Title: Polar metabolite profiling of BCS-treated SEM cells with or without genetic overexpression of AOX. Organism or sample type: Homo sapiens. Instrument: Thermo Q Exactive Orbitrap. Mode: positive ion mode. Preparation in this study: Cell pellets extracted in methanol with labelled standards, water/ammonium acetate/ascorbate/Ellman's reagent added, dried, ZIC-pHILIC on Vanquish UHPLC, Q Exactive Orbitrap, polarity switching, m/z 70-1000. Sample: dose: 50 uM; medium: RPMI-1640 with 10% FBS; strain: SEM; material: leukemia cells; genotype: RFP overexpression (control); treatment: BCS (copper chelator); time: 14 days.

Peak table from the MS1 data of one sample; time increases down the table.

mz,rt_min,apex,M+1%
159.149,3.90,4.4e4,-
230.174,3.90,3.8e4,-
199.027,3.92,2.8e5,-
213.087,3.92,2.2e5,-
331.146,3.92,1.1e5,-
201.024,3.92,1.1e5,-
181.016,3.92,4.9e4,-
227.102,3.92,4.5e4,-
180.982,3.92,4.5e4,-
247.226,3.92,4.0e4,-
251.200,3.92,4.0e4,-
445.175,3.92,4.0e4,-
721.500,3.94,8.7e4,-
115.050,3.94,7.9e4,-
271.063,3.94,7.8e4,-
459.991,3.94,6.0e4,-
332.148,3.94,4.7e4,-
292.073,3.94,4.5e4,-
533.442,3.94,4.1e4,-
449.967,3.97,4.5e5,-
111.493,3.97,1.3e5,-
103.050,3.97,6.6e4,-
175.082,3.99,3.3e5,-
212.055,3.99,7.6e4,-
482.403,3.99,5.3e4,-
90.547,3.99,4.8e4,-
227.127,3.99,4.6e4,-
137.071,3.99,4.2e4,-
197.128,4.02,7.4e4,-
140.107,4.02,7.1e4,-
297.241,4.02,5.0e4,-
722.503,4.02,4.6e4,-
612.175,4.02,4.2e4,-
150.112,4.04,4.1e5,-
230.065,4.04,3.3e5,-
172.060,4.04,2.4e5,-
445.925,4.04,9.9e4,-
450.972,4.04,8.4e4,-
232.081,4.04,7.6e4,-
569.170,4.04,7.1e4,-
